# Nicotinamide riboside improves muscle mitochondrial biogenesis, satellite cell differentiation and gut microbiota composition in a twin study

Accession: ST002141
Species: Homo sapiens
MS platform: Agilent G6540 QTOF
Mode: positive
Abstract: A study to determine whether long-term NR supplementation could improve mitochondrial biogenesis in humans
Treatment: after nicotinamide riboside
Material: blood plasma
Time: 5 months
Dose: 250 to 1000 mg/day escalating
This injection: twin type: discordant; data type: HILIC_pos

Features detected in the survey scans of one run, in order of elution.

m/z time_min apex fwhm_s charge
212.173 6.00 5.1e2 6 -
112.039 6.00 4.7e2 16 -
784.525 6.00 4.1e2 19 -
189.123 6.01 1.1e3 3 -
162.113 6.01 6.8e2 8 -
276.198 6.01 5.1e2 7 -
312.326 6.01 4.9e2 20 -
285.297 6.01 4.0e2 4 -
171.076 6.02 1.6e3 16 -
139.123 6.02 1.1e3 18 -
90.935 6.02 7.6e2 10 -
203.113 6.02 5.8e2 6 -
288.290 6.03 1.3e3 34 -
197.090 6.03 1.2e3 3 -
377.326 6.03 7.9e2 28 -
225.130 6.03 7.0e2 6 -
208.134 6.03 5.0e2 8 -
295.130 6.04 7.5e2 2 -
184.072 6.05 1.2e3 6 -
384.347 6.05 9.1e2 37 -
244.191 6.05 7.6e2 10 -
158.963 6.05 6.7e2 17 -
125.985 6.06 5.2e2 6 -
129.102 6.07 9.4e2 10 -
226.161 6.07 9.4e2 15 -
266.224 6.07 4.5e2 9 -
333.303 6.07 4.3e2 4 -
469.391 6.07 4.1e2 18 -
439.381 6.08 8.3e2 5 -
262.128 6.08 6.2e2 4 -
213.142 6.08 5.9e2 6 -
336.318 6.08 4.9e2 11 -
381.341 6.08 4.4e2 8 -
289.291 6.08 4.2e2 7 -
223.988 6.09 6.6e2 5 -
208.130 6.09 5.1e2 6 -
216.969 6.09 4.6e2 5 -
131.162 6.09 4.3e2 5 -
226.180 6.10 6.3e2 9 -
116.071 6.10 6.1e2 3 -
150.112 6.10 5.8e2 7 -
378.327 6.10 5.1e2 9 -
250.178 6.10 4.9e2 13 -
527.432 6.11 1.1e3 6 -
148.096 6.11 5.1e2 4 -
145.169 6.12 1.6e3 2 -
367.149 6.12 1.3e3 2 -
182.985 6.12 4.3e2 10 -
123.055 6.12 4.2e2 20 -
181.131 6.13 5.6e2 4 -
210.160 6.13 4.7e2 9 -
316.320 6.13 4.3e2 5 -
628.495 6.13 4.2e2 6 -
229.200 6.13 4.1e2 10 -
679.510 6.13 4.0e2 5 -
164.091 6.14 6.3e2 4 -
413.266 6.14 6.0e2 6 -
285.297 6.14 4.2e2 10 -
122.054 6.15 1.0e3 8 -
223.988 6.15 6.8e2 9 -
340.350 6.15 4.2e2 15 -
157.134 6.16 5.7e2 23 -
384.403 6.16 4.6e2 8 -
171.149 6.16 4.3e2 5 -
391.343 6.16 4.0e2 8 -
395.356 6.17 8.1e2 16 -
88.039 6.17 8.0e2 2 -
317.055 6.17 5.1e2 12 -
145.076 6.17 4.9e2 26 -
439.385 6.17 4.8e2 7 -
365.105 6.18 9.9e2 4 -
336.316 6.19 5.7e2 4 -
229.200 6.19 5.2e2 6 -
513.424 6.19 4.9e2 5 -
436.342 6.20 8.1e2 10 -
556.438 6.20 8.1e2 7 -
658.511 6.20 5.2e2 16 -
167.012 6.20 4.6e2 7 -
195.150 6.20 4.4e2 5 -
149.023 6.22 4.3e2 9 -
284.295 6.23 1.3e3 43 -
383.398 6.23 8.9e2 25 -
483.408 6.23 8.0e2 46 -
143.118 6.23 6.8e2 10 -
134.967 6.23 5.1e2 6 -
469.396 6.23 4.8e2 9 -
143.154 6.23 4.1e2 11 -
276.196 6.24 8.2e2 7 -
272.233 6.24 5.9e2 9 -
663.454 6.25 1.1e3 32 -
707.496 6.25 5.1e2 9 -
266.224 6.25 5.1e2 6 -
165.112 6.25 4.7e2 6 -
391.285 6.26 2.4e3 32 -
162.077 6.26 1.1e3 6 -
556.442 6.26 8.4e2 32 1
226.184 6.26 4.6e2 9 -
428.336 6.26 4.5e2 6 -
208.135 6.27 7.0e2 13 -
150.114 6.27 4.5e2 5 -
628.499 6.27 4.0e2 7 -
182.961 6.27 3.9e2 7 -
453.397 6.28 4.0e2 23 -
365.106 6.30 2.4e3 4 1
488.132 6.30 1.5e3 2 -
369.047 6.30 1.2e3 4 -
514.108 6.30 1.1e3 3 -
809.522 6.30 1.0e3 5 1
227.175 6.30 8.0e2 24 -
124.039 6.30 4.3e2 2 -
157.136 6.30 4.3e2 5 -
315.128 6.31 2.7e3 3 -
410.050 6.31 2.6e3 4 1
478.038 6.31 2.2e3 4 1
152.032 6.31 2.1e3 3 -
477.162 6.31 1.9e3 3 1
347.064 6.31 1.8e3 3 -
492.127 6.31 1.5e3 2 -
151.048 6.31 1.4e3 4 -
331.094 6.31 1.0e3 4 -
510.114 6.31 9.5e2 3 -
499.142 6.31 8.9e2 4 -
187.030 6.31 7.8e2 3 -
540.234 6.31 7.7e2 4 -
167.022 6.31 6.6e2 3 -
196.145 6.31 5.9e2 9 -
578.101 6.31 5.7e2 2 -
494.009 6.31 5.0e2 3 -
495.136 6.31 4.7e2 3 -
132.076 6.31 4.5e2 8 -
381.078 6.31 4.4e2 2 -
184.144 6.32 1.7e3 10 -
537.098 6.32 5.0e2 3 -
432.122 6.32 4.0e2 4 -
416.147 6.33 7.3e2 6 -
145.984 6.33 7.0e2 12 -
237.232 6.33 5.6e2 12 -
210.159 6.33 5.1e2 12 -
513.418 6.33 4.9e2 13 -
161.092 6.33 4.9e2 6 -
546.025 6.33 4.8e2 3 -
425.367 6.33 4.5e2 12 -
309.987 6.34 7.4e2 6 -
170.127 6.34 6.0e2 4 -
142.097 6.34 5.6e2 13 -
527.431 6.34 4.6e2 4 -
162.114 6.35 6.2e2 35 -
239.151 6.35 5.8e2 4 -
251.183 6.35 5.6e2 6 -
311.313 6.35 5.4e2 9 -
181.170 6.35 4.2e2 11 -
409.371 6.37 4.7e2 9 -
190.118 6.38 1.7e3 4 -
312.363 6.38 4.5e2 15 -
155.117 6.38 3.9e2 6 -
212.143 6.39 8.6e2 10 -
708.502 6.39 4.7e2 20 -
493.086 6.39 4.1e2 7 -
272.234 6.40 4.3e2 5 -
565.564 6.41 5.4e2 4 -
87.055 6.42 2.6e3 3 -
478.061 6.42 1.8e3 3 -
1081.990 6.42 1.1e3 2 1
736.990 6.42 9.5e2 15 -
195.185 6.42 5.3e2 9 -
1428.003 6.42 4.9e2 10 -
116.033 6.42 4.7e2 2 -
322.285 6.42 4.3e2 6 -
824.072 6.43 1.7e3 3 -
1406.016 6.43 1.4e3 7 -
439.381 6.43 7.7e2 24 -
823.063 6.43 5.7e2 2 -
1222.010 6.43 3.9e2 4 -
345.022 6.44 2.2e3 9 -
1036.029 6.44 1.8e3 6 -
114.055 6.44 1.1e3 3 -
614.484 6.44 1.0e3 7 -
1405.017 6.44 8.7e2 7 -
1058.009 6.44 8.7e2 7 -
1434.954 6.44 7.4e2 4 1
1035.024 6.44 6.1e2 7 -
331.053 6.44 5.8e2 5 -
1422.993 6.44 4.2e2 3 -
1440.962 6.44 4.0e2 6 -
1076.979 6.44 4.0e2 7 -
1436.957 6.45 1.6e3 5 1
1383.033 6.45 1.5e3 6 1
150.076 6.45 1.2e3 2 -
496.421 6.45 1.1e3 57 -
1092.957 6.45 9.5e2 4 1
392.285 6.45 9.2e2 7 -
364.341 6.45 8.8e2 16 -
1382.037 6.45 6.8e2 7 -
243.288 6.45 6.8e2 29 -
162.074 6.45 6.4e2 5 -
148.112 6.45 4.3e2 5 -
1060.515 6.45 4.1e2 4 -
1064.989 6.45 4.0e2 4 -
147.113 6.46 2.1e3 6 -
1407.024 6.46 1.3e3 6 1
690.023 6.46 1.3e3 6 -
276.195 6.46 7.1e2 12 -
1403.004 6.46 5.0e2 6 1
1394.030 6.46 4.3e2 3 -
1059.008 6.47 1.7e3 7 -
1439.966 6.47 8.0e2 6 -
226.182 6.47 5.1e2 4 -
201.087 6.47 5.0e2 4 -
1233.017 6.47 5.0e2 3 -
225.133 6.47 4.8e2 4 -
703.518 6.47 4.8e2 4 -
538.536 6.47 4.4e2 12 -
384.347 6.48 1.0e3 29 -
1091.949 6.48 9.0e2 6 -
787.954 6.48 7.8e2 4 -
428.339 6.48 6.7e2 12 -
381.986 6.48 6.2e2 19 -
303.026 6.48 5.4e2 13 -
786.953 6.48 5.3e2 11 -
311.122 6.48 4.6e2 3 -
1113.935 6.48 4.1e2 7 -
370.001 6.49 8.5e2 5 -
787.946 6.49 8.1e2 5 -
232.015 6.49 7.0e2 6 -
273.043 6.49 5.3e2 3 -
639.108 6.49 5.3e2 5 -
1089.953 6.49 4.6e2 6 -
729.970 6.49 4.6e2 7 -
300.202 6.49 3.9e2 15 -
1424.996 6.49 3.9e2 5 -
243.134 6.49 3.8e2 8 -
714.001 6.50 2.5e3 9 -
367.991 6.50 1.8e3 18 -
713.003 6.50 1.0e3 7 -
735.981 6.50 7.5e2 12 -
516.102 6.50 6.4e2 4 -
302.018 6.50 6.1e2 8 -
171.149 6.50 4.6e2 3 -
146.083 6.50 4.4e2 8 -
730.981 6.50 4.3e2 14 -
876.011 6.50 4.1e2 6 -
1057.011 6.50 4.1e2 7 -
171.075 6.51 7.1e2 13 -
226.158 6.51 7.0e2 6 -
712.005 6.51 5.8e2 10 -
789.988 6.51 5.0e2 7 -
139.049 6.51 4.3e2 12 -
344.015 6.52 1.1e3 9 -
367.004 6.52 5.9e2 6 -
302.022 6.52 4.0e2 9 -
716.010 6.53 1.1e3 9 -
312.324 6.53 6.9e2 13 -
152.117 6.53 6.8e2 23 -
208.133 6.53 6.4e2 12 -
565.564 6.53 5.7e2 4 -
272.232 6.53 4.8e2 9 -
737.993 6.53 3.9e2 9 -
70.065 6.54 8.6e2 4 -
521.104 6.55 2.3e3 3 -
544.094 6.55 1.5e3 3 -
867.113 6.55 1.3e3 2 1
890.099 6.55 1.1e3 4 -
543.085 6.55 9.9e2 3 -
244.192 6.55 9.1e2 20 -
115.086 6.55 8.3e2 4 -
133.097 6.55 7.6e2 2 -
156.113 6.55 5.4e2 9 -
113.071 6.56 1.5e3 4 -
168.123 6.56 8.1e2 15 -
116.070 6.56 6.9e2 10 -
195.186 6.56 4.7e2 9 -
251.184 6.56 4.2e2 5 -
219.097 6.57 1.2e3 4 -
164.092 6.58 9.2e2 2 -
336.312 6.58 6.4e2 5 -
428.382 6.58 5.8e2 7 -
114.091 6.58 5.6e2 7 -
242.221 6.58 3.9e2 10 -
390.980 6.59 9.3e2 14 -
196.061 6.59 9.1e2 2 -
389.973 6.59 8.0e2 6 -
266.222 6.59 5.9e2 5 -
527.434 6.59 5.7e2 27 -
382.991 6.60 4.5e2 22 -
145.076 6.60 4.4e2 10 -
468.090 6.60 4.3e2 9 -
487.947 6.61 1.3e3 8 -
146.081 6.61 4.8e2 4 -
469.392 6.61 4.5e2 24 -
679.510 6.61 4.4e2 15 -
463.925 6.61 4.0e2 4 -
198.158 6.61 4.0e2 6 -
409.371 6.61 3.9e2 10 -
122.055 6.62 7.6e2 9 -
226.180 6.62 5.1e2 5 -
336.319 6.63 8.7e2 20 -
168.075 6.63 5.9e2 7 -
203.064 6.63 5.0e2 6 -
239.149 6.64 5.7e2 9 -
223.989 6.64 5.5e2 11 -
488.953 6.65 4.9e2 6 -
90.935 6.65 4.7e2 13 -
664.457 6.66 8.7e2 28 -
746.956 6.67 6.4e2 7 1
266.222 6.67 5.7e2 3 -
724.980 6.67 5.4e2 12 -
453.396 6.67 4.8e2 21 -
133.061 6.67 4.5e2 6 -
122.052 6.67 4.3e2 4 -
184.143 6.67 3.9e2 6 -
132.102 6.68 1.4e3 8 -
157.061 6.68 1.2e3 12 -
419.998 6.68 1.0e3 9 -
377.326 6.68 7.9e2 4 -
142.097 6.68 5.4e2 9 -
262.252 6.68 4.0e2 13 -
308.295 6.69 7.0e2 22 -
212.143 6.69 6.8e2 8 -
628.497 6.69 5.1e2 18 -
150.112 6.69 5.0e2 14 -
182.983 6.70 6.1e2 4 -
708.509 6.70 5.2e2 16 -
707.489 6.71 5.1e2 34 -
746.964 6.72 6.5e2 11 -
189.086 6.72 6.2e2 8 -
398.978 6.72 5.9e2 13 -
225.131 6.72 4.9e2 7 -
420.998 6.72 4.8e2 13 -
104.071 6.73 1.9e3 15 -
311.314 6.75 5.2e2 7 -
227.174 6.76 9.7e2 32 -
157.133 6.76 4.7e2 7 -
384.400 6.76 4.2e2 6 -
725.977 6.76 4.0e2 9 -
540.446 6.77 8.3e2 47 1
358.364 6.77 3.9e2 11 -
377.323 6.77 3.9e2 9 -
675.678 6.78 3.9e2 18 -
130.159 6.79 1.9e3 66 -
276.195 6.79 7.0e2 9 -
279.160 6.79 5.6e2 13 -
312.325 6.79 5.1e2 11 -
341.901 6.79 4.5e2 6 -
203.104 6.79 4.3e2 7 -
537.534 6.80 1.0e3 37 -
336.321 6.80 6.3e2 18 -
203.063 6.80 5.0e2 5 -
425.364 6.80 3.9e2 6 -
185.056 6.81 1.2e3 3 -
226.159 6.81 7.3e2 11 -
212.148 6.81 6.6e2 5 -
193.145 6.81 4.7e2 6 -
181.134 6.81 4.5e2 13 -
114.091 6.82 4.4e2 13 -
184.144 6.82 4.0e2 6 -
325.200 6.82 4.0e2 5 -
105.954 6.83 1.5e3 15 -
189.134 6.83 8.0e2 3 -
114.056 6.83 5.9e2 4 -
615.487 6.83 4.1e2 31 -
137.070 6.84 4.6e2 6 -
316.321 6.85 6.1e2 17 -
437.342 6.85 4.7e2 9 -
538.538 6.85 4.4e2 14 -
205.082 6.86 6.5e2 6 -
266.224 6.86 4.6e2 7 -
675.672 6.86 4.2e2 8 -
219.098 6.86 4.2e2 3 -
382.929 6.87 4.1e2 7 -
149.023 6.88 5.8e2 23 -
239.148 6.88 5.7e2 6 -
167.013 6.88 5.6e2 40 -
340.348 6.88 4.2e2 7 -
469.392 6.88 4.1e2 10 -
468.965 6.89 7.9e2 7 -
123.055 6.89 5.0e2 16 -
145.985 6.89 4.4e2 10 -
262.252 6.89 3.9e2 7 -
227.154 6.90 4.3e2 7 -
148.110 6.90 4.2e2 6 -
123.085 6.91 1.2e3 28 -
244.189 6.91 8.6e2 12 -
311.313 6.91 6.2e2 4 -
210.160 6.91 4.7e2 4 -
193.142 6.94 8.8e2 37 -
145.076 6.94 4.4e2 13 -
158.963 6.94 4.0e2 7 -
384.400 6.95 4.3e2 9 -
502.086 6.97 8.7e2 5 1
534.042 6.97 5.0e2 5 -
365.066 6.98 1.3e3 3 -
103.049 6.98 4.9e2 10 -
523.059 6.98 4.4e2 6 -
325.203 6.98 4.0e2 4 -
200.041 6.99 1.8e3 4 -
373.067 6.99 9.5e2 4 -
540.446 6.99 7.3e2 13 -
217.998 6.99 5.9e2 3 -
349.092 6.99 5.1e2 3 -
150.127 6.99 4.7e2 4 -
